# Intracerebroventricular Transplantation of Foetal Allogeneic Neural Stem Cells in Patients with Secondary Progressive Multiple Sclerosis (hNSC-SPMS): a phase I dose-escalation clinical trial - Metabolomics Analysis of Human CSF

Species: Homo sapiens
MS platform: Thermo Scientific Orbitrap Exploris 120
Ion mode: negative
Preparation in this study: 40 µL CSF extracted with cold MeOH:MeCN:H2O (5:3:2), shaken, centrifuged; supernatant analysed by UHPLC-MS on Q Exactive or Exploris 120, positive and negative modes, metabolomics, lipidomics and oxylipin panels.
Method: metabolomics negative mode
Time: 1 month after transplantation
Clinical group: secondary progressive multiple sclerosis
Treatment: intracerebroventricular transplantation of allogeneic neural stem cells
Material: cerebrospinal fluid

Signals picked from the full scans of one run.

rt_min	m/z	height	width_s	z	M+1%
3.31	99.926	3.0e5	2	-	-
3.31	156.945	2.7e5	2	-	-
3.31	146.966	2.7e5	2	-	-
3.31	201.906	2.0e5	4	-	-
3.31	656.141	2.0e5	5	-	-
3.31	228.966	1.5e5	2	-	-
3.31	617.482	1.4e5	2	-	-
3.31	123.902	6.3e5	27	-	-
3.31	685.116	4.6e5	2	1	60
3.31	433.066	3.2e5	2	-	-
3.31	583.137	2.4e5	2	-	-
3.31	822.167	1.5e5	3	-	-
3.32	581.140	5.4e5	2	-	-
3.32	136.863	4.5e5	5	-	-
3.32	582.141	3.4e5	2	-	-
3.32	578.140	1.1e5	2	-	-
3.32	463.096	4.2e5	2	-	-
3.32	519.104	4.1e5	2	1	54
3.32	491.090	2.2e5	2	-	-
3.32	449.078	7.9e5	2	-	-
3.32	301.006	6.3e5	2	-	-
3.32	659.099	1.5e5	1	-	-
3.33	633.075	9.4e5	2	-	-
3.33	635.073	2.6e5	4	-	-
3.33	524.112	1.7e5	5	-	-
3.33	174.887	1.6e5	15	-	-
3.33	256.846	7.8e4	1	-	-
3.33	806.105	6.7e4	4	-	-
3.33	595.102	7.8e5	2	1	58
3.33	824.145	4.8e5	2	1	74
3.33	365.246	2.4e5	2	-	-
3.33	501.087	8.9e4	2	-	-
3.34	511.359	6.9e5	3	-	-
3.34	269.249	4.1e5	4	1	17
3.34	627.557	3.0e5	2	1	29
3.34	589.336	2.0e5	4	-	-
3.34	298.156	7.1e4	4	-	-
3.35	534.409	5.2e5	4	-	-
3.35	312.172	1.5e5	16	-	-
3.35	163.040	8.1e4	4	-	-
3.35	639.557	7.8e4	1	-	-
3.35	396.285	1.8e5	2	-	-
3.35	617.482	1.8e5	3	1	42
3.35	519.391	1.3e5	3	-	-
3.35	873.650	1.2e5	2	1	81
3.35	449.295	6.8e4	2	-	-
3.36	283.264	1.2e6	2	1	18
3.36	613.541	4.3e5	3	1	34
3.36	473.385	3.8e5	2	-	-
3.36	339.200	3.8e5	17	1	23
3.36	641.573	3.1e5	2	1	44
3.36	365.164	1.8e5	4	-	-
3.36	611.526	1.4e5	2	-	-
3.36	160.911	9.6e4	5	-	-
3.36	611.330	8.8e4	3	-	-
3.36	80.002	7.7e4	3	-	-
3.36	241.217	7.6e4	3	-	-
3.36	227.202	7.2e4	5	-	-
3.36	455.232	1.9e5	2	-	-
3.36	281.249	1.3e5	4	-	-
3.36	831.693	1.3e5	2	1	64
3.36	420.296	1.1e5	2	-	-
3.36	561.365	1.0e5	3	-	-
3.36	785.670	9.7e4	2	-	-
3.36	128.035	8.5e4	4	-	-
3.37	683.583	2.2e5	2	-	-
3.37	147.959	1.5e5	16	-	-
3.37	581.104	8.3e5	4	1	36
3.37	443.242	3.4e5	4	-	-
3.37	533.352	3.1e5	3	1	38
3.37	701.594	2.6e5	4	1	58
3.37	611.384	1.1e5	4	-	-
3.37	112.999	6.4e4	4	-	-
3.37	587.339	5.0e5	4	-	-
3.37	677.550	4.2e5	2	1	67
3.37	837.186	3.6e5	5	1	40
3.37	371.066	3.0e5	2	1	23
3.37	477.289	2.7e5	3	-	-
3.37	593.373	2.3e5	4	1	43
3.37	569.329	1.5e5	4	-	-
3.37	680.550	1.3e5	4	-	-
3.37	901.182	1.3e5	5	-	-
3.37	731.066	1.3e5	3	1	59
3.37	590.339	1.0e5	4	-	-
3.37	241.039	9.8e4	2	-	-
3.37	755.527	9.3e4	1	-	-
3.37	835.132	8.9e4	8	-	-
3.37	277.184	8.3e4	4	-	-
3.37	133.992	7.2e4	11	-	-
3.37	389.076	6.6e4	3	-	-
3.37	656.425	6.4e4	1	-	-
3.38	795.147	9.6e5	2	1	65
3.38	821.116	7.6e5	2	1	63
3.38	857.093	5.7e5	1	1	68
3.38	822.166	3.1e5	2	1	78
3.38	653.459	2.1e5	2	-	-
3.38	884.112	1.7e5	1	1	67
3.38	172.958	1.3e5	2	-	-
3.38	309.174	1.2e5	2	-	-
3.38	253.217	1.2e5	5	-	-
